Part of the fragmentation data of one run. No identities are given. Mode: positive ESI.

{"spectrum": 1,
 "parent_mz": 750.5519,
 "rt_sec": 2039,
 "m_z": [105.072,107.093,109.099,119.086,131.088,133.102,145.997,147.116,149.137,155.011,164.007,164.149,173.131,184.071,186.078,189.161,203.177,226.948,263.269,269.224,271.229,285.219,305.286,337.105,361.273,362.279,363.283,364.251,385.259,387.288,388.290,390.274,392.301,464.321,606.495,609.527],
 "I": [119,92,122,142,76,119,92,82,79,76,254,79,109,412,79,132,165,135,79,119,115,82,112,89,999,350,175,109,86,402,178,363,79,92,122,148]}

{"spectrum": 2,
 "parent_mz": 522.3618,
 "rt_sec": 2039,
 "m_z": [44.990,98.984,104.107,105.111,125.002,128.836,167.986,173.026,184.073,185.079,186.075,237.091,241.097,258.115,259.120,264.262,294.925,297.083,316.173,325.202,339.290,340.281,351.391,352.297,369.381,473.262,504.347],
 "I": [55,48,523,57,46,53,48,53,999,96,50,46,57,85,46,48,50,46,43,48,119,57,43,59,64,48,62]}

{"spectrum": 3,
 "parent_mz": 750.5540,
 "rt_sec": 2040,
 "m_z": [91.053,105.071,107.082,109.101,120.962,131.088,133.101,145.995,146.980,157.101,159.120,164.007,177.167,184.073,203.181,212.158,221.141,237.796,269.227,279.263,288.247,292.310,330.272,355.682,361.273,362.280,364.261,385.270,387.288,388.290,390.277,464.301,544.335,609.523,704.454,747.500],
 "I": [148,87,94,118,141,101,108,121,124,128,87,252,101,504,108,94,91,87,111,121,87,94,87,87,999,256,98,124,616,212,340,124,98,138,104,98]}

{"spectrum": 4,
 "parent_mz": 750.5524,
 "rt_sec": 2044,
 "m_z": [111.115,119.086,120.970,123.115,135.119,137.137,143.079,149.098,149.132,161.131,164.006,171.096,171.122,184.071,187.149,203.180,208.229,226.950,270.226,270.975,279.268,285.218,287.244,305.287,330.277,361.273,362.276,364.256,385.273,387.290,388.289,390.273,485.277,545.328,609.522,610.525],
 "I": [109,115,79,115,119,89,96,82,152,86,382,119,119,504,109,260,86,99,165,115,99,132,122,105,125,999,521,168,162,412,155,353,89,86,119,89]}

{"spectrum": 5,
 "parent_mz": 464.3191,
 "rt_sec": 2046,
 "m_z": [98.985,111.112,112.046,120.013,121.098,123.114,133.091,141.126,151.147,155.008,173.024,178.985,222.053,236.232,268.758,269.205,292.234,292.300,293.302,294.304,305.278,310.309,311.307,329.201,341.250,348.134,390.270],
 "I": [52,61,75,64,67,49,67,55,67,157,116,58,61,73,55,55,67,999,168,113,55,375,44,61,61,67,73]}

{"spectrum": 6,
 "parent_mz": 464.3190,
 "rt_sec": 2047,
 "m_z": [98.099,98.987,108.083,109.098,111.118,123.033,123.113,124.120,137.132,142.030,155.008,159.966,173.018,180.186,198.053,222.222,226.947,290.805,292.299,293.302,294.315,296.288,303.994,310.310,311.318,312.332,327.286,390.271,391.283,423.978,429.263,446.298,447.314,462.232,462.395,464.326],
 "I": [108,180,69,66,83,73,59,69,104,111,108,73,69,94,101,66,76,69,999,565,62,66,66,340,153,83,59,59,59,69,66,139,73,49,69,80]}

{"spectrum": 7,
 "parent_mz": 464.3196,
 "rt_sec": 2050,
 "m_z": [98.983,119.085,123.116,149.098,155.011,156.010,166.060,171.141,173.032,182.193,225.040,254.281,292.300,293.302,293.353,294.319,299.057,310.311,311.319,324.235,327.293,390.275,409.332,446.298,447.304],
 "I": [95,70,91,43,192,43,47,43,105,41,41,49,999,280,43,49,45,260,122,54,43,105,45,103,70]}

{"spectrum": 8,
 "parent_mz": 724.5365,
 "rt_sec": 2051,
 "m_z": [107.086,117.074,119.083,121.097,123.082,123.118,129.050,129.071,135.116,149.092,163.150,164.008,184.074,187.151,203.181,269.229,279.266,330.276,337.270,339.291,361.273,362.274,364.261,365.263,583.510,681.488],
 "I": [50,41,46,41,43,43,42,52,50,45,62,100,100,52,88,58,72,43,45,61,999,272,216,41,41,49]}

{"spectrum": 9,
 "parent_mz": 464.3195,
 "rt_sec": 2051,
 "m_z": [89.949,91.989,93.068,95.085,98.984,109.101,110.103,112.110,123.119,151.144,155.009,163.150,191.025,202.177,226.952,233.219,249.912,250.265,275.271,292.299,293.301,294.303,303.156,310.310,311.309,312.311,390.283,404.311,446.296,461.331],
 "I": [45,61,45,75,61,56,47,56,59,45,143,45,61,52,56,45,47,49,42,999,244,47,56,258,127,52,82,45,49,52]}

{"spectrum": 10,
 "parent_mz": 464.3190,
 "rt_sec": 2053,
 "m_z": [95.086,98.985,155.012,263.165,292.298,293.207,293.301,310.310,311.316,390.277],
 "I": [46,57,79,46,999,43,158,242,50,73]}

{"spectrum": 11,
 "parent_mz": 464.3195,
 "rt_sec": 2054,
 "m_z": [95.086,98.984,105.072,113.056,124.017,142.024,145.069,153.167,173.021,223.052,281.803,290.337,292.300,293.302,294.313,310.309,311.314,390.276,391.268,446.307,464.313],
 "I": [78,63,50,41,52,61,41,42,87,41,44,41,999,286,41,290,50,212,68,57,48]}

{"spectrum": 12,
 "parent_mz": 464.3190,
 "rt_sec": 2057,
 "m_z": [97.064,98.983,107.086,109.101,119.087,121.102,125.002,137.134,155.009,158.959,166.165,172.872,198.048,220.940,226.953,248.914,265.079,266.287,292.299,293.300,300.937,310.312,311.312,327.283,390.273,399.119],
 "I": [41,107,51,67,45,56,43,45,101,43,45,41,58,43,62,41,41,41,999,238,41,264,73,58,118,41]}

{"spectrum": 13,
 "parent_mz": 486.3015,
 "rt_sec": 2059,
 "m_z": [97.025,120.962,131.041,140.074,145.995,159.125,164.009,176.992,194.997,203.034,277.176,283.283,295.123,321.138,340.295,345.276,346.296,363.290,365.303,366.323,419.238,421.240,425.228,426.242,427.253,443.255,444.257,445.268,446.270,484.320,484.502],
 "I": [71,71,85,74,312,71,74,672,119,78,74,78,82,82,78,71,74,149,111,82,82,63,67,163,48,999,401,349,152,85,67]}

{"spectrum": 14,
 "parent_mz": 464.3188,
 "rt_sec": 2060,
 "m_z": [95.085,125.133,155.009,198.058,226.953,292.300,293.302,294.301,310.308,311.313,327.291,390.278,446.303],
 "I": [52,45,89,60,46,999,227,54,240,88,42,72,52]}

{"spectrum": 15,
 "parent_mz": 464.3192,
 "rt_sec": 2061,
 "m_z": [95.082,98.095,98.985,112.115,113.058,124.999,154.157,155.012,157.978,181.022,194.195,198.057,292.299,293.301,294.305,310.309,311.311,327.289,390.275,391.278,446.299],
 "I": [67,42,106,44,49,82,40,166,40,40,44,42,999,317,71,322,91,40,98,45,58]}

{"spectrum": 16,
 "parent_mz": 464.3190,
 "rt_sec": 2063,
 "m_z": [95.083,98.983,121.102,123.115,155.009,173.016,292.300,293.303,294.307,310.310,311.315,390.275],
 "I": [40,57,47,89,90,49,999,162,63,272,107,46]}

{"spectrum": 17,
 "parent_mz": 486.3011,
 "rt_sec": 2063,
 "m_z": [111.042,120.965,127.109,135.080,146.002,169.097,176.992,177.995,195.005,273.186,289.248,327.292,363.289,364.291,365.305,417.315,421.240,425.245,426.233,427.288,442.725,443.252,444.115,444.255,445.263,446.271,447.251,468.293,483.437],
 "I": [91,131,91,77,150,80,846,160,62,69,87,131,394,117,55,80,51,146,58,80,80,999,73,284,164,69,84,69,73]}

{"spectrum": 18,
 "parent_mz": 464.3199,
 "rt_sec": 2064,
 "m_z": [123.117,142.026,155.008,173.016,292.219,292.299,293.299,310.310,390.274,447.301],
 "I": [46,40,61,45,45,999,187,262,58,46]}

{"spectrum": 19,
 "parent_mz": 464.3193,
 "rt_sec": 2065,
 "m_z": [135.117,155.011,292.299,293.302,310.308,311.308,390.273],
 "I": [51,102,999,213,239,70,91]}

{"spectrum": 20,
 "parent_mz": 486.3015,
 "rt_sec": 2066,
 "m_z": [97.021,117.092,120.966,164.111,171.034,173.100,176.839,176.992,195.003,199.161,200.152,220.030,228.207,243.125,264.276,265.172,282.284,293.299,319.130,321.141,363.286,364.293,420.183,421.227,425.246,426.245,443.252,444.252,444.295,447.253,449.300,466.925,483.271,484.492],
 "I": [61,49,197,78,61,81,74,520,123,71,61,61,61,49,58,74,78,68,68,68,149,81,61,110,87,49,999,113,91,81,61,71,61,55]}

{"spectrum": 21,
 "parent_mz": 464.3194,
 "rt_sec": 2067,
 "m_z": [98.984,109.101,151.147,155.009,161.130,184.987,267.196,292.061,292.298,293.301,293.680,310.309,311.312,390.277,446.303],
 "I": [169,74,46,69,45,43,41,53,999,293,43,374,60,84,48]}

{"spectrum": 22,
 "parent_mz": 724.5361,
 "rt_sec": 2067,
 "m_z": [107.086,120.970,121.104,133.099,135.117,149.131,157.104,159.117,163.148,164.010,171.113,173.134,184.073,203.180,204.184,227.188,266.284,269.226,279.269,285.219,285.298,287.244,337.273,339.287,361.273,362.275,363.281,364.262,365.265,438.296,585.514,681.474,724.541],
 "I": [44,49,42,45,51,46,47,41,44,82,41,44,80,111,50,47,50,73,153,45,44,44,105,68,999,270,50,241,75,62,51,47,52]}

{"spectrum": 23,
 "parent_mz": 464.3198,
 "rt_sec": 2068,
 "m_z": [95.085,123.114,134.104,142.025,155.009,173.021,220.928,292.300,293.302,294.303,310.311,311.309,390.276,408.428],
 "I": [41,71,41,49,166,85,43,999,249,65,301,123,63,43]}

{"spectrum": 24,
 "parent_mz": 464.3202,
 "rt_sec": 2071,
 "m_z": [98.985,121.100,142.024,210.087,291.990,292.300,293.301,310.309,311.313,390.276,446.302],
 "I": [69,50,41,63,42,999,315,335,123,126,71]}

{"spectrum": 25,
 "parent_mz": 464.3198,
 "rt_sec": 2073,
 "m_z": [98.985,109.101,121.099,152.148,155.009,292.299,293.303,310.310,311.308,390.268,446.308],
 "I": [76,51,49,42,45,999,188,226,100,91,46]}

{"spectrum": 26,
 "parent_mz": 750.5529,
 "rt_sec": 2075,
 "m_z": [91.053,95.087,97.068,103.954,109.100,120.966,123.116,133.098,157.098,164.008,165.019,184.074,187.154,191.179,203.180,267.241,269.222,279.262,287.229,292.302,305.281,361.274,362.277,363.285,364.259,385.273,387.290,388.289,389.308,390.276,391.279,421.233,575.530,609.521,610.530,613.549],
 "I": [69,66,66,66,63,63,63,87,87,256,69,547,90,95,82,69,111,100,92,79,82,999,378,130,196,151,441,211,66,314,151,151,85,92,79,79]}

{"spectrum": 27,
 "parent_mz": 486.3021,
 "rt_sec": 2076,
 "m_z": [99.098,120.966,121.105,145.998,167.056,173.911,176.992,177.997,195.003,221.049,265.269,270.279,289.254,313.274,319.137,327.116,363.284,365.310,419.181,425.239,426.252,427.257,443.252,444.254,444.312,445.258,446.271,469.287],
 "I": [73,218,53,61,67,53,480,95,47,67,53,70,56,67,45,64,87,56,56,47,73,45,999,234,45,190,53,53]}

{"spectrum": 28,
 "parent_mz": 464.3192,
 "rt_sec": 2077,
 "m_z": [124.017,155.011,292.299,293.301,294.304,310.312,311.310,390.274],
 "I": [52,62,999,362,45,179,84,136]}

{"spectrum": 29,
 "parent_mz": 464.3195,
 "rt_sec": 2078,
 "m_z": [96.082,98.986,101.867,109.099,135.084,135.119,155.008,210.107,219.206,289.153,292.301,293.305,294.309,310.312],
 "I": [40,96,45,76,50,40,50,49,52,44,999,219,47,341]}

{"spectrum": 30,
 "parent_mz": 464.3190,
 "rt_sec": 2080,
 "m_z": [95.088,97.104,98.984,109.098,121.101,123.117,124.014,125.128,155.013,157.016,161.135,173.022,180.181,184.989,191.184,196.206,203.049,211.099,226.255,254.288,292.300,293.301,294.305,309.111,310.311,311.316,390.277,446.299],
 "I": [105,56,112,51,51,54,54,56,64,51,46,93,54,51,49,56,46,88,49,110,999,252,42,51,254,44,42,49]}

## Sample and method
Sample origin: Homo sapiens
Instrument: maXis
Study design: Sputum samples from people with cystic fibrosis are compared with samples from non-CF (healthy) individuals by LC-MS/MS on a maXis instrument. The design supports a comparison of disease groups.
Clinical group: cystic fibrosis
Material: sputum
Method: maXis instrument, HPLC
Project: CF sputum HPLC CF v non-CF maxis
